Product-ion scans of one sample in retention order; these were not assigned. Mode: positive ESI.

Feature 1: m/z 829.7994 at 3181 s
86.0111 5
97.0580 7
102.0340 5
135.0931 6
184.0450 30
272.1430 5
299.3370 6
523.4580 40
570.6140 100
646.7040 11
785.0760 4
811.7070 5

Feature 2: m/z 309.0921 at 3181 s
56.9570 6
58.9831 100
109.1020 4
117.0301 7
122.9660 41
213.1220 4
290.9720 4

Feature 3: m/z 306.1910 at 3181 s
56.9020 7
66.9430 4
68.8990 6
73.0971 20
88.0831 68
99.0920 100
113.0790 8
134.0610 4
142.9250 6
215.1430 6
232.1900 6
260.2780 4
264.1700 10
288.2541 10

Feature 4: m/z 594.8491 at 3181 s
95.0851 30
358.8290 42
384.9940 51
400.9560 91
428.6960 54
443.2580 54
443.7691 61
470.9190 32
477.4100 36
485.1710 41
499.8271 48
501.0191 35
512.9001 100
577.5430 32

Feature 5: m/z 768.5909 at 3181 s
184.0661 100
185.0380 15
610.1440 5
628.4900 11

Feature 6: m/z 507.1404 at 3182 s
88.0500 45
123.0531 79
124.0021 39
339.9420 11
352.8100 11
367.7801 12
381.3050 20
381.7250 100
382.2360 19
408.2420 13
412.0760 25
423.9720 30
465.6840 12
480.0731 11

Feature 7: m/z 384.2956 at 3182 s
57.0340 19
58.9431 100
80.9441 11
102.1130 38
117.0120 16
127.9840 11
213.0680 12
268.2480 16
321.2821 18
328.1240 11
338.3090 17
356.3980 21
356.8280 48
367.4260 15

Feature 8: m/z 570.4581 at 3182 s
66.8900 25
69.0011 25
70.9970 42
81.0430 53
83.0551 42
85.0950 41
95.0760 100
109.0251 50
111.1380 35
121.1490 46
132.9821 25
135.0460 41
225.2741 56
272.2581 65

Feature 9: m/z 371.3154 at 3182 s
73.0180 62
91.0790 50
93.0210 14
111.0570 22
129.1500 26
130.0301 12
147.0310 12
148.9980 18
285.0060 42
286.9920 100
300.9150 12
355.2170 19
357.0980 28
359.7080 27

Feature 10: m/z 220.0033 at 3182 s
77.0660 14
95.0041 83
96.0430 100
105.0380 23
105.9990 14
115.0430 9
132.9251 10
140.9230 24
141.9160 30
149.9920 14
159.0790 13
159.9830 13
177.9670 64
205.1420 16

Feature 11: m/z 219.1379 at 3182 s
55.0250 8
55.9530 5
69.0840 5
83.0560 10
83.9810 7
100.0810 100
101.1060 9
101.9910 6
111.0880 21
112.0041 17
129.1590 11
155.0650 8
156.0790 26
173.8090 9

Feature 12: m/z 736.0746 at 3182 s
74.1080 20
102.1190 100
355.7700 6
399.1900 5
440.9220 4
467.9170 10
483.8110 5
509.5550 4
509.8680 8
525.0421 8
538.9170 5
551.9270 21
583.3590 5
583.9780 6

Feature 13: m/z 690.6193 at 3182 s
71.0551 12
82.9810 10
101.9541 11
119.0680 7
149.0890 12
161.0310 11
175.0981 7
184.0970 19
189.0570 8
228.9211 8
243.1650 9
259.1120 9
369.4000 100
592.4191 9

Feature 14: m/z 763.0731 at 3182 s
88.0371 34
102.1000 100
104.0880 5
281.0521 9
286.1400 14
371.2470 5
426.9500 8
466.4610 7
497.0980 5
513.8831 6
524.9100 8
537.9390 6
605.1061 6
746.3880 12

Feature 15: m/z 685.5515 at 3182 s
84.0760 5
97.1240 5
212.1440 6
224.8860 5
226.0040 7
239.0171 10
355.9550 10
358.8311 9
359.2090 8
359.9940 22
429.0090 9
430.0431 7
570.5931 100
625.1800 6

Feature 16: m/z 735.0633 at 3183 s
74.0460 14
88.0150 19
102.1310 100
424.7490 15
466.9271 18
481.4940 9
482.8281 7
508.8591 22
511.7151 13
523.8461 23
550.9871 45
583.0291 14
617.8470 8
717.3301 7

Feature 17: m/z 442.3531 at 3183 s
58.9431 59
60.0190 18
99.0630 100
100.0971 57
102.0800 90
117.0920 33
175.1100 26
301.3200 10
352.9241 28
353.2670 10
358.7290 14
372.9400 10
382.2440 10
400.8680 24

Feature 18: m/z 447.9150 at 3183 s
72.9661 17
74.8860 10
90.9621 22
98.9791 100
149.0850 44
208.9641 49
211.0390 18
318.9290 11
320.3070 9
320.7800 18
344.1580 11
359.9261 26
360.9740 27
362.0150 56

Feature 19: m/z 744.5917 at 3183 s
184.0220 100
413.8421 7
428.7950 9
454.6690 6
469.7641 4
470.7511 7
496.8490 9
497.7271 6
511.7470 8
513.0200 16
539.9450 12
603.6970 47
620.8020 5
621.8561 18

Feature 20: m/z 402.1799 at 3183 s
56.9411 67
71.0381 85
149.0190 57
221.9800 44
224.1781 61
225.1210 57
226.0401 38
227.0390 58
227.9660 100
241.0991 65
282.2061 28
298.1681 98
299.9140 41
315.8910 32

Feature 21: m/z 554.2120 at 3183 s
102.0660 10
223.0041 18
239.0491 9
242.1080 9
355.0000 9
357.4140 16
357.9011 23
384.9190 28
385.7841 100
426.7780 26
427.8280 78
453.3470 11
469.8760 42
511.9760 18

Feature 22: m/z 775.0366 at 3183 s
184.1970 18
315.1931 28
355.8520 17
383.6850 26
425.8570 34
439.9160 20
468.0140 46
508.8690 18
509.9320 100
513.8180 45
541.9860 85
578.0040 34
605.0010 64
714.9271 35

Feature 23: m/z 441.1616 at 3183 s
88.1250 4
99.0711 100
180.9980 4
352.1290 30
356.9860 9

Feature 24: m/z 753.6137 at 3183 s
184.0520 100
185.0681 41
186.0831 12
570.6230 6

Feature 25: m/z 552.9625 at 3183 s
241.0520 4
356.7250 25
383.6780 5
384.6810 100
426.7810 58
468.8321 47
510.9260 20

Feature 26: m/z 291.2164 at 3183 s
56.9850 38
58.9600 15
81.0960 12
104.9971 21
121.0420 100
123.0090 24
133.0750 11
134.9920 18
179.1071 28
197.0270 46
245.2721 14
249.1790 14
272.9640 14
273.3150 11

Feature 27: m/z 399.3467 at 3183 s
57.0380 17
71.0321 12
85.0760 12
88.0460 100
101.0471 11
111.0100 14
128.9810 16
249.1760 32
267.1351 19
277.1500 25
295.3450 11
356.7931 58
358.7710 33
373.0180 25

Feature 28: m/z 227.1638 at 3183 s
54.9961 100
72.9771 20
83.0691 51

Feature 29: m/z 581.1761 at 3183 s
110.0301 13
197.1031 27
197.8890 25
353.8760 26
380.9671 16
381.6620 100
382.1150 16
411.0930 21
412.0481 60
423.8120 77
437.6770 13
465.9000 33
507.9901 34
549.9791 18

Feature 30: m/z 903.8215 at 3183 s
80.9901 18
121.1081 10
183.9391 7
268.2211 10
276.7031 5
533.3660 9
547.4390 8
602.5750 21
603.4830 61
603.8810 14
604.5240 100
604.9230 11
627.2810 5
647.4750 9

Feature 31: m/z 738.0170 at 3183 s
88.0360 10
102.1180 100
103.0940 6
385.6841 5
426.7810 7
427.7170 27
469.8670 14
485.0090 6
511.0050 7
511.9491 19
526.7880 9
553.9221 44
554.4131 8
660.1251 9

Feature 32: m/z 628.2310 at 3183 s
169.0630 36
220.9610 52
223.0950 70
224.9040 47
227.0110 100
229.0371 39
238.9900 50
241.1300 61
298.1870 40
299.1440 46
301.1080 31
341.3690 45
354.9820 46
355.9950 40

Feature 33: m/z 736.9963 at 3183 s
88.0490 29
102.1070 100
400.7780 12
426.8101 36
468.9760 28
483.9880 13
484.9940 13
510.9220 57
525.8030 15
552.6541 15
553.1151 55
584.8250 18
619.9531 16
658.9241 20

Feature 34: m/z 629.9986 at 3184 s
298.1110 46
354.8810 45
356.1271 100
370.7040 100
371.9500 44
382.3780 37
397.9420 69
439.7690 89
454.7950 38
481.9430 88
496.8981 35
536.6050 55
565.9510 52
571.8940 34

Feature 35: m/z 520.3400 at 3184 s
102.0981 100
104.0100 11
149.0450 5
159.1240 5
184.0410 27
298.9040 6
300.1051 5
502.5531 4

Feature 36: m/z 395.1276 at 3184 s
56.9891 31
83.0940 26
86.9710 24
88.1080 38
97.0410 39
111.0841 30
120.9931 100
184.1041 24
201.1960 27
225.0841 70
290.8931 32
293.9400 24
301.2151 32
353.4350 27

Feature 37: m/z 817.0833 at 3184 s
84.0960 9
183.9861 100
224.9751 10
345.6660 11
413.6861 12
425.2661 9
441.4450 9
464.9761 9
483.8290 12
509.7980 12
510.2080 11
536.8780 9
552.0470 27
757.0071 10

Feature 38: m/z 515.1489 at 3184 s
121.0910 31
356.7400 83
358.6690 22
360.9140 43
383.0981 18
384.2240 20
384.7560 100
386.8020 21
388.8240 34
421.1170 55
426.7400 20
427.1790 31
431.0250 28
497.8850 17

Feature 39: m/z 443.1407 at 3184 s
56.9530 7
71.0301 11
121.1011 6
139.1050 13
185.0520 33
203.0701 100

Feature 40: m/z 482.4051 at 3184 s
57.0350 28
88.0570 28
89.0060 98
100.0981 25
102.1150 50
104.1190 31
133.1590 100
177.1271 27
282.9731 28
283.3440 35
354.7280 37
370.9030 24
422.1910 37
465.4200 38

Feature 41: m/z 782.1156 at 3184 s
86.0880 6
88.0670 28
184.0811 100
525.8680 7
552.9820 18
584.8850 10

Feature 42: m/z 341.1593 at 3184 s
54.9701 12
56.9751 18
73.0601 100
81.0480 8
91.0061 90
95.0770 5
99.0500 100
109.1490 4
298.8910 4
324.7550 14
325.0920 21

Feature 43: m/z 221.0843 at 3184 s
44.9151 4
73.0260 19
74.9820 6
91.0331 18
93.1040 8
149.0701 100
177.0250 6
208.8180 5

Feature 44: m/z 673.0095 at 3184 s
352.9380 23
380.9840 13
395.9440 14
422.6750 26
423.0290 15
438.0350 10
452.0810 12
452.9771 12
464.5130 31
479.7111 30
506.9380 52
522.0730 43
549.0600 100
580.9781 15

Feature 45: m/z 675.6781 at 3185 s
184.0511 33
355.7320 31
369.2411 42
383.7010 64
398.7360 23
399.8440 18
425.8060 59
441.8360 15
467.8800 62
482.9590 23
510.0280 62
524.8751 38
551.9951 100
552.5891 12

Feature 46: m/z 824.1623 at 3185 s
88.1130 17
102.1150 26
356.8870 11
426.7471 21
441.4561 9
468.8560 19
510.9780 19
525.9610 20
552.5760 9
553.0801 100
554.2361 10
558.9720 12
584.7500 14
627.1931 8

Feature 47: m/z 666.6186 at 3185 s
101.9820 13
123.1090 9
125.0210 6
135.0910 12
161.1040 8
189.1860 7
245.1140 5
287.1240 5
369.3770 100
370.3000 7
371.3581 22
517.6820 6
566.8300 7
633.5780 6

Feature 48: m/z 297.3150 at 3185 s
54.9261 34
56.9540 29
69.0310 13
71.0310 10
72.9750 25
81.0280 21
91.0100 19
92.9950 13
97.0480 9
224.9940 37
226.1420 13
227.0331 100
228.9130 16
281.0400 10

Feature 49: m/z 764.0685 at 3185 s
88.0700 37
102.1230 100
103.1270 35
396.4111 7
398.8990 4
441.2700 5
562.6960 4
603.6770 5
621.8540 9
663.4570 5

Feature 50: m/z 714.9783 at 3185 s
355.7300 22
383.7180 82
425.8380 71
439.9081 19
440.7990 32
467.6810 30
468.0260 40
482.8170 24
510.0081 100
513.5520 17
513.9420 40
541.9230 52
577.9150 37
604.9901 39

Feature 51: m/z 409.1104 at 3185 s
56.9721 23
70.9720 25
85.0820 13
122.9570 23
171.1100 17
229.1381 100
231.2270 14
239.1030 21
270.9070 53
271.2710 44
349.1211 29
353.8980 13
356.3530 16
363.2861 14

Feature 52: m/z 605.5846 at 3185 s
66.9920 13
80.9250 28
98.9581 14
264.1330 16
299.3180 100
341.1140 12
346.3880 66
415.8381 16
431.1250 13
479.5701 12
499.9160 29
541.7380 16
564.3411 19
570.5730 74

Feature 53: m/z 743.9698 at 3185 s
87.9850 56
102.1110 35
184.0080 92
414.7380 30
429.6590 24
456.8241 20
472.8760 41
514.9250 77
541.3210 20
541.9000 100
622.8620 20
623.6000 24
623.9220 30
684.8650 19

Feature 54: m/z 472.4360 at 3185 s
88.1160 100
102.0981 90
105.0450 9
109.1420 7
349.1380 8
356.7631 36
361.1200 7
362.1711 17
373.3140 11
384.7821 13
400.3130 7
435.8891 7
445.0580 8
454.3351 10

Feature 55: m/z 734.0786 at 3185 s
74.0610 53
88.1180 100
184.0670 100
426.6750 44
465.6501 34
468.9630 53
483.7440 44
509.7451 26
510.6970 68
514.8661 57
541.9811 33
549.8220 37
598.1611 31
670.1770 28

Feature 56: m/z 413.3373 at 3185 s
57.0571 55
58.9670 42
71.0831 100
82.8770 14
87.9700 26
97.0920 17
101.0250 29
111.0720 68
125.1281 17
129.1490 36
189.0851 25
357.4371 25
358.0180 16
385.8440 13

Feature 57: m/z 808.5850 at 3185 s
146.9621 5
184.0120 100
625.5161 10
749.5801 5

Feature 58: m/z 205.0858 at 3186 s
78.9690 25
87.9050 34
114.8761 32
119.1210 39
121.0820 35
124.0130 37
132.8280 37
133.1461 37
148.9870 40
150.0120 100
160.9830 29
164.0501 27
177.9650 59
187.9860 39

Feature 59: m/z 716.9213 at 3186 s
384.7810 36
385.8530 55
426.7530 36
427.6511 75
441.7320 25
469.8470 100
511.7010 63
512.0490 40
515.8401 55
522.8400 41
543.8670 35
565.0200 38
579.9320 46
606.8441 33

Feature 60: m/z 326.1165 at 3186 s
56.9981 21
59.0000 44
70.9940 16
87.1070 4
87.9881 8
88.9960 11
102.1161 5
117.0831 13
121.0140 7
164.8300 4
183.2020 11
242.0360 100
266.0250 6
284.0570 7

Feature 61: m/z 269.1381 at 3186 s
54.9121 39
57.0290 45
68.9880 11
71.0241 16
71.9910 10
80.9991 16
84.0010 16
84.9810 12
97.9811 10
99.0500 100
100.0370 45
153.9731 12
158.1821 46
187.1410 10

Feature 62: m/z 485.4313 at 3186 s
59.0150 49
88.1090 10
102.0841 100
123.1040 7
202.0860 9
281.0421 6
356.7271 10
358.0271 14
358.7870 11
373.8890 13
374.2830 10
400.9110 11
401.8320 31
415.4311 7

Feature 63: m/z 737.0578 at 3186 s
73.9620 6
102.1090 100
103.0941 8
427.6780 13
469.7050 9
510.7621 9
511.8860 9
512.2400 7
527.0160 18
553.8591 24
554.2010 6
586.0441 7
660.1451 6
678.1551 6

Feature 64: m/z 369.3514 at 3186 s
56.9790 14
71.0570 23
73.0671 38
91.0800 36
101.1001 47
111.0421 74
129.0540 100
147.0381 39
148.9970 9
268.9800 9
285.0830 53
301.0820 11
355.0580 24
357.7470 19

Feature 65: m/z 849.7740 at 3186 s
82.9811 17
95.0050 16
184.0651 48
526.3680 14
549.6281 28
550.3550 43
550.8910 18
551.4470 19
552.6490 20
575.5480 100
576.0101 30
576.6600 80
578.5910 62
666.7810 22

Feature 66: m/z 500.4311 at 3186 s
74.0881 100
102.0960 28
117.1131 6

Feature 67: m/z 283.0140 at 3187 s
54.9160 11
88.0591 38
142.1560 100

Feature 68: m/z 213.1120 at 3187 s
54.9130 46
57.0530 83
69.0100 100
81.0550 29
88.0140 23
96.9990 26
99.0551 75
110.9680 26
125.1280 26
126.0850 26
126.9611 26
139.1241 30
140.9030 27
156.9930 23

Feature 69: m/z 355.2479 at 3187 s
57.0340 10
73.0240 76
91.0021 72
165.0361 4
199.1180 4
249.2130 14
267.1360 7
268.9430 17
277.0540 6
284.9810 100
295.0831 5
303.1651 5

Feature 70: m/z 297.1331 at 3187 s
54.9670 40
56.9881 25
69.0530 14
70.9461 16
72.9980 28
81.1011 17
85.0741 14
91.0810 26
97.1321 14
225.0251 58
226.0680 23
226.9431 100
229.1240 19
283.0870 25

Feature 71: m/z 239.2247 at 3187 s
44.9280 48
56.9400 26
69.0100 14
72.9800 42
88.9890 34
91.0141 62
95.1190 14
97.0410 10
102.1370 93
105.0160 34
118.9990 10
123.1220 16
133.0480 12
221.0990 100

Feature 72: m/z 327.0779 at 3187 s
57.0621 4
71.0910 6
72.9660 8
90.9821 8
98.9540 20
221.1301 93
224.9230 32
233.9110 7
239.0020 100
242.9510 5
244.1020 4
285.8900 5

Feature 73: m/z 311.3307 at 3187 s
56.9150 8
69.0391 9
73.0650 20
91.0650 18
221.0161 73
225.0420 46
226.9730 6
239.0560 100

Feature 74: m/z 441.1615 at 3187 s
58.9380 25
59.9780 7
98.9840 100
100.0590 31
117.1270 13
159.0960 7
353.0131 42
355.8070 6
357.9951 29
358.7580 6
371.6780 36
372.1250 13
400.1810 8
407.3631 7

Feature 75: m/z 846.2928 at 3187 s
126.0901 26
148.9191 29
166.9500 29
183.9941 27
220.9140 100
224.8640 78
238.0680 17
238.9330 42
295.0420 62
299.0441 65
358.9671 18
645.6960 23
647.0190 25
672.1180 22

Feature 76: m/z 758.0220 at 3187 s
166.9540 13
183.9991 100
225.0970 12
238.9861 12
299.1170 62
356.7761 12
358.7320 19
359.1830 11
384.7520 25
415.0550 15
429.0380 18
468.7960 16
525.9990 14
553.0181 28

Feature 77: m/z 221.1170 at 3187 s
56.9141 10
72.9741 100
74.0171 65
87.0620 15
91.0201 93
92.0910 53
133.9490 5
162.0541 6
166.0121 5
176.1671 5
179.9510 7
194.2251 5
204.0361 4
208.0001 4

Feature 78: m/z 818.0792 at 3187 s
354.9210 28
357.8891 27
359.0630 26
385.6811 30
386.6520 32
398.7260 32
428.8100 71
464.8201 27
471.0821 45
479.9881 60
512.9191 30
554.8880 100
555.2030 44
760.2120 26

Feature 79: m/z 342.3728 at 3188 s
54.8960 13
55.8900 4
57.0250 27
68.9220 5
71.0220 12
74.0260 10
82.9921 5
88.9840 4
92.1140 4
99.0691 100
100.0080 19
205.1210 6
282.0351 6
325.9550 6

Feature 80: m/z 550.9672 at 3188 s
221.0630 54
222.0211 45
225.1100 37
226.0090 21
239.0870 82
240.1440 36
295.1520 23
296.0511 24
299.9901 26
370.1120 24
382.7770 100
424.7600 57
466.8660 49
508.9180 28

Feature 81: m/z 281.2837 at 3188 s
56.8910 36
68.9851 33
71.0670 23
73.0721 45
81.0611 27
83.1130 23
91.0290 61
95.0660 34
97.0600 26
149.9880 29
151.1050 28
263.1090 26
264.9120 58
266.9611 100

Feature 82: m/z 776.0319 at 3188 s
356.7080 28
384.8610 40
426.7480 69
468.8770 70
483.8961 35
510.9380 100
514.8550 70
527.0400 18
542.9431 74
552.8920 21
579.0731 55
591.9910 20
606.0220 38
715.9720 68

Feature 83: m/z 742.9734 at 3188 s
355.7101 11
398.7991 11
411.6771 17
440.8941 8
453.6510 19
454.0370 14
467.8240 12
468.7881 24
495.9210 53
510.8120 67
524.9530 11
536.9850 14
537.9570 100
619.9510 84

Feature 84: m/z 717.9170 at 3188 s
384.7231 40
386.8110 89
400.8600 52
428.9580 49
470.8560 80
485.5920 47
485.9411 44
495.8321 65
512.8160 63
513.1970 55
523.8810 100
566.0051 64
580.8740 56
607.8860 50

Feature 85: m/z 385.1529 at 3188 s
73.0230 21
149.0360 23
221.1360 20
223.0830 43
224.9581 62
225.9560 26
226.9700 100
228.9460 18
239.2020 23
241.0460 45
297.1250 19
298.8980 18
301.0270 34
358.6720 30

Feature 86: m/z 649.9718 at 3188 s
108.9850 29
357.6780 24
381.7310 43
396.6911 28
399.7950 26
423.8340 24
456.8580 23
465.6871 29
483.9140 23
507.9890 100
522.6970 36
523.0240 28
549.9380 100
555.0370 32

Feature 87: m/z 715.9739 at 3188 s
356.8070 42
384.8401 87
399.6880 25
426.8951 100
441.8700 28
468.9081 66
483.8860 36
510.9930 90
514.8181 36
521.9060 22
542.9260 38
579.0211 60
591.9600 20
606.1210 36

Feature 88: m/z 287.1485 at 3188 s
54.9770 26
56.9680 13
62.9260 13
69.0810 59
81.1040 11
85.0490 9
99.0610 100
109.1020 12
124.9270 18
146.9530 10
160.9810 26
162.9830 26
245.1341 14
269.1450 31

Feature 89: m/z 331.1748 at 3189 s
56.9620 6
68.9820 5
71.0721 7
81.0890 6
91.0741 11
92.0201 7
99.0110 100
121.0520 7
148.9601 5
176.8291 6
215.0431 5
223.9481 6
229.0670 12
313.2520 11

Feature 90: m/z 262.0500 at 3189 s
54.9321 15
99.0380 61
100.1020 18
151.9300 12
160.1170 24
162.8640 15
174.0560 11
175.9400 16
177.9740 100
199.0351 18
202.0860 19
206.1971 12
220.0790 10
234.0800 15

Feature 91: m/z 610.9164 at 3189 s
72.9631 14
220.9980 13
222.0201 13
238.9490 11
240.0270 12
285.0750 10
285.9720 14
299.1050 10
300.0410 15
355.0890 60
355.9911 100
371.9420 13
511.1281 17
542.8320 15

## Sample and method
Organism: Homo sapiens
MS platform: Orbitrap Eclipse
Preparation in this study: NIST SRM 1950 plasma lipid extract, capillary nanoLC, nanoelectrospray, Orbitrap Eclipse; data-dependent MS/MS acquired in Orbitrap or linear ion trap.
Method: MS/MS in quadrupole linear ion trap
Material: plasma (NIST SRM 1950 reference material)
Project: Maximizing MS/MS Acquisition for Lipidomics Using Capillary Separation and Orbitrap Tribrid Mass Spectrometer
Repository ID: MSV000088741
